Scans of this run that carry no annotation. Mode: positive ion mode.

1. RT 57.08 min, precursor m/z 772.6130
mz,intensity
183.996,100
729.530,32
631.627,21
184.967,20
629.611,5
185.968,5
712.647,4
630.657,4
649.692,3

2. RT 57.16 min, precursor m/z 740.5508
mz,intensity
379.313,100
378.317,64
380.298,55
681.551,43
722.633,28
362.308,27
599.625,24
363.305,17
361.286,14
697.611,8

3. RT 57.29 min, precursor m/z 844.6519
mz,intensity
659.698,100
786.718,14
785.635,11
703.748,6
826.726,3

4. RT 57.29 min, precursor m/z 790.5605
mz,intensity
184.073,100
649.516,58
185.077,29
164.008,23
186.077,22
627.534,15
120.966,13
747.492,6
341.304,6
731.498,5
187.081,4
146.982,4

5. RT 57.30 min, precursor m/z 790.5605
mz,intensity
605.598,100
747.537,29
649.587,27
184.005,11
731.585,9
184.995,4
606.198,3

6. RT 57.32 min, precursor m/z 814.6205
mz,intensity
183.978,100
185.000,19
629.651,10
755.593,8
185.983,6

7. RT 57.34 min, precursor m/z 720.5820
mz,intensity
184.009,100
184.981,21
479.390,6
186.001,4

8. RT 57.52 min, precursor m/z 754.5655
mz,intensity
365.318,100
364.295,78
390.348,48
366.288,47
391.333,35
736.648,30
389.348,21
613.633,20
695.584,15
735.665,5
392.284,5
711.582,4
267.309,3

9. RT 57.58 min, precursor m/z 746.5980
mz,intensity
183.978,100
184.959,21
505.378,6
185.943,6
506.355,4

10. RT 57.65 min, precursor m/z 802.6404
mz,intensity
183.969,100
184.945,21
603.561,20
784.783,7
416.389,7
744.623,7
617.505,7
390.330,6
186.025,5
759.627,4
418.352,4
743.625,3
742.533,3

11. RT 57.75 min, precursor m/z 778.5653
mz,intensity
393.297,100
392.319,75
390.304,73
394.296,44
760.612,35
386.283,32
389.318,26
385.308,18
387.292,18
759.613,13
637.640,4
184.043,4

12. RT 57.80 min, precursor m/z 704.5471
mz,intensity
340.292,100
184.073,60
341.295,60
339.289,52
365.264,12
267.287,10
364.261,8
266.283,7
366.266,7
314.276,6
97.101,4
313.275,4
315.279,4
268.289,4
121.101,3
95.085,3
266.255,3
109.101,3
135.117,3

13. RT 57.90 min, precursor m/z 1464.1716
mz,intensity
720.657,100
744.624,72
746.676,18
718.630,15
758.625,14
745.643,13
719.664,12
734.651,10
927.658,9
1405.117,6
903.687,4
732.755,3

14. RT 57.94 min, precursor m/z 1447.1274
mz,intensity
746.644,100
745.617,45
744.733,24
604.769,8
603.663,5
605.717,5
744.100,4
968.946,4
704.817,4
703.700,3

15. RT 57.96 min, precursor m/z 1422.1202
mz,intensity
720.703,100
719.648,21
718.646,14
577.661,9
578.648,6
721.365,5
579.774,4
339.403,4

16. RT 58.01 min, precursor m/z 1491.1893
mz,intensity
746.694,100
747.660,62
744.675,59
745.694,47
758.642,13
760.702,12
720.715,10
761.701,9
927.751,8
759.695,8
1432.176,6
721.742,6
770.690,6
929.718,5
928.736,5
771.738,4
930.730,4

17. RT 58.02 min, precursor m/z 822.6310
mz,intensity
183.998,100
763.627,38
185.003,10
639.602,7
681.646,4
822.641,3
186.003,3

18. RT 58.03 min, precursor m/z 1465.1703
mz,intensity
746.669,100
720.647,92
721.647,18
760.667,16
734.661,14
745.686,12
903.717,8
747.648,8
929.722,7
1407.148,7
744.646,7
719.667,6
722.639,5
718.605,5
748.729,4

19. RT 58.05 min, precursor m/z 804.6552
mz,intensity
605.640,100
419.363,19
746.699,14
418.384,13
420.367,12
619.663,8
386.290,6
745.586,6
786.670,5
635.636,4
385.319,4
663.732,3

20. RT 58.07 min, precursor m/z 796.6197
mz,intensity
184.047,100
655.671,42
737.658,29
654.703,7
613.637,6
185.032,5

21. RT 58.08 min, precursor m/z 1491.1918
mz,intensity
746.699,100
747.664,70
760.687,17
761.683,11
929.776,7
930.733,6
1434.182,6
745.814,5
748.697,4

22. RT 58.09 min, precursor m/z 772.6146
mz,intensity
183.983,100
184.958,15
631.629,11
712.553,10
505.410,4
185.965,4
713.596,3

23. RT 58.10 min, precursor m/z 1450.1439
mz,intensity
746.559,100
747.617,93
748.657,75
732.732,10
929.812,8
703.748,8
969.775,5
607.670,5
724.712,5
718.748,5
744.748,4
706.559,4
970.952,4
924.865,4
604.673,3
774.769,3
538.606,3

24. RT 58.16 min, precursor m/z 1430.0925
mz,intensity
728.547,100
702.554,59
950.786,46
390.249,37
364.229,17
339.264,17
587.558,13
561.534,9
710.693,4
462.398,3
684.637,3

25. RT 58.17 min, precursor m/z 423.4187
mz,intensity
349.425,100
351.423,30
333.397,22
111.103,11
209.206,11
97.097,11
195.180,11
191.237,10
123.098,10
223.216,10
370.362,9
149.115,9
265.302,9
237.279,8
163.176,8
367.393,8
153.105,8
279.289,8
125.085,8
405.466,7
213.264,7
251.265,7
109.061,7
205.209,6
167.161,6
139.064,6
151.181,6
181.121,6

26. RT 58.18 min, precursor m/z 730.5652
mz,intensity
391.314,100
390.344,62
392.286,61
712.626,26
340.306,20
341.315,12
339.305,12
711.656,3

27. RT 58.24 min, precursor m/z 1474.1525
mz,intensity
746.632,100
772.668,83
994.942,22
818.926,14
742.595,12
563.402,10
770.604,10
768.837,10
638.336,6
721.667,4
730.636,4
631.701,4
604.716,4

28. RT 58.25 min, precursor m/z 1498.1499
mz,intensity
1137.448,100
751.112,83
749.860,81
796.732,64
722.738,40
748.842,31
751.880,29
1138.696,29
834.114,26
761.770,24
746.670,23
1479.965,20
770.754,19
936.006,18
599.565,18
1436.982,16
704.771,14
933.699,14
1018.832,12
792.453,12
1352.147,12
788.833,11
996.845,10
764.214,10
1439.391,10
747.718,10
795.969,10
977.710,9

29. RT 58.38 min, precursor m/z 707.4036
mz,intensity
351.319,100
690.229,67
321.972,33
333.320,30
183.973,28
566.593,22
583.525,16
609.572,16
587.533,12
565.598,11
564.593,9
688.773,7
561.489,6
441.287,5
184.966,3

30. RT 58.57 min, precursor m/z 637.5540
mz,intensity
307.267,100
581.276,33
619.587,31
311.295,7
305.317,7
289.273,7
333.336,6
601.605,4
199.143,4
582.378,3
213.163,3
563.669,3
331.313,3

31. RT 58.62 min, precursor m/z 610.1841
mz,intensity
355.071,100
221.085,36
356.071,29
281.052,22
285.010,17
149.045,16
400.986,14
299.062,13
415.038,12
239.096,10
267.000,9
357.068,6
222.085,5
147.066,5
282.052,5
401.986,4
416.038,4
418.996,3
489.057,3
286.010,3

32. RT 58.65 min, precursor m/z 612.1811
mz,intensity
357.067,100
355.070,60
356.070,36
221.084,33
402.982,20
149.045,19
281.051,17
285.009,16
287.006,15
223.081,13
417.034,13
283.048,13
299.061,12
239.095,10
222.084,10
286.010,10
301.059,9
266.999,8
282.051,8
268.995,7
147.065,6
401.985,5
400.984,5
300.061,5
420.995,4
416.036,4
415.037,4
151.041,4

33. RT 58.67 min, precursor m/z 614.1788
mz,intensity
357.067,100
287.006,83
359.065,65
149.045,64
223.080,59
221.084,56
358.067,51
283.048,49
268.996,49
404.980,45
285.009,40
301.059,40
286.009,37
402.981,35
222.084,29
151.041,28
281.051,27
356.070,26
355.070,26
288.007,24
403.981,21
147.066,21
289.003,21
299.062,19
284.049,18
266.999,18
241.091,18
239.095,17

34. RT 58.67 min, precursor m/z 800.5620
mz,intensity
184.073,100
164.008,15
757.513,13
659.537,12
120.966,11
489.237,8
307.299,7
185.077,4

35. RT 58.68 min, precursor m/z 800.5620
mz,intensity
757.596,100
183.991,19
659.614,15
677.622,10
414.318,8
507.290,4

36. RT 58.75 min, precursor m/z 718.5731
mz,intensity
183.985,100
577.576,17
379.284,12
380.264,7
378.310,7
478.384,6
700.688,4
340.385,4

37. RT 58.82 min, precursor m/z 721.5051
mz,intensity
184.039,100
185.013,28
581.780,17
663.526,9
186.179,6
580.860,5

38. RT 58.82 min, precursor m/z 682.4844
mz,intensity
665.561,100
537.614,31
664.713,22
559.680,22
673.643,18
562.622,15
535.608,11
563.616,11
409.312,9
497.298,8
336.270,7
244.213,6
567.475,6
646.512,6
584.622,5
601.271,5
426.452,5
520.470,4
536.608,4
444.460,4
316.345,4
155.129,4
550.546,3
246.269,3

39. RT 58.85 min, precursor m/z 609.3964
mz,intensity
355.070,100
497.271,29
221.084,23
553.335,21
281.051,14
496.270,12
299.062,10
415.036,10
285.009,8
400.985,7
149.045,7
266.999,6
239.094,6
552.336,4

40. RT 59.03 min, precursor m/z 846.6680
mz,intensity
705.600,100
788.733,39
787.666,31
661.774,22
184.027,6
786.681,4
661.090,3

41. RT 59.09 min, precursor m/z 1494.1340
mz,intensity
606.636,100
747.726,82
746.776,80
748.758,52
605.606,41
607.682,21
788.721,10
706.622,9
761.782,9
760.871,8
762.788,8
774.812,7
720.945,7
773.728,7
931.943,6
734.649,6
1435.479,5
772.761,5
732.778,4
759.841,3
1348.734,3

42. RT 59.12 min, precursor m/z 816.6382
mz,intensity
183.969,100
631.693,30
184.958,26
757.595,17
186.004,7
432.353,7

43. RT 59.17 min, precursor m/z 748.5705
mz,intensity
607.679,100
184.027,24
606.723,14
605.716,10
185.033,5

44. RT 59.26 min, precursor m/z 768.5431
mz,intensity
627.531,100
605.550,95
164.008,87
120.966,48
709.514,42
184.073,32
146.982,23
563.539,23
725.508,22
585.522,11
441.237,8
145.998,5
443.253,4
250.253,4
265.252,4
645.543,3
341.304,3
461.264,3

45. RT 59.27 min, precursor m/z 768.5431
mz,intensity
725.598,100
709.605,98
627.635,58
708.853,7
645.672,5
163.952,4
407.373,4
605.669,4
710.279,3
588.649,3

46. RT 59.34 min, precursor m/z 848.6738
mz,intensity
184.009,100
848.682,72
707.732,69
789.678,39
790.855,38
747.674,38
766.764,19
830.670,14
831.705,12
663.769,12
810.740,12
222.030,10
665.720,8
641.677,7
788.638,4
811.770,4
649.724,4
750.717,3
605.732,3
706.652,3
805.623,3
748.626,3
650.597,3

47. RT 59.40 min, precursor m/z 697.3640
mz,intensity
323.326,100
680.238,86
340.051,29
305.322,21
679.017,4

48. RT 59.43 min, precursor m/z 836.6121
mz,intensity
146.982,100
653.547,90
631.565,52
184.073,34
777.540,21
836.614,8
467.253,6
293.283,3

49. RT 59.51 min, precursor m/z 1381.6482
mz,intensity
814.680,100
1107.952,80
815.777,75
1363.217,50
1096.226,48
768.987,46
1363.978,45
1198.786,43
620.512,41
532.757,41
813.766,33
836.614,25
447.511,22
1160.029,22
1236.995,19
1010.370,19
816.786,18
790.805,17
811.147,16
812.734,16
1178.029,14
788.813,14
1279.247,13
689.475,11
1322.219,10
1015.032,7

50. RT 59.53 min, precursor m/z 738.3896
mz,intensity
695.558,100
400.287,7
378.267,5
615.641,4
597.668,3

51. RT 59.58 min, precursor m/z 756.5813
mz,intensity
364.292,100
365.295,63
363.289,56
393.296,18
697.516,16
392.320,12
184.073,10
394.298,9
146.982,9
551.548,5
391.321,5
95.085,5
295.318,5
294.315,4
756.590,4
615.573,3
573.476,3

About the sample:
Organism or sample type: Homo sapiens
Mass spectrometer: LTQ Orbitrap Velos
Study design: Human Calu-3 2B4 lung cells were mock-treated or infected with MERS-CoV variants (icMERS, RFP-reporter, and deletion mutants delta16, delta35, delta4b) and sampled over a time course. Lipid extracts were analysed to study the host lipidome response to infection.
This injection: treatment: MERS-CoV delta16 mutant infection; time: 7 hours; material: Calu-3 2B4 cells; method: lipidomics, positive mode
Title: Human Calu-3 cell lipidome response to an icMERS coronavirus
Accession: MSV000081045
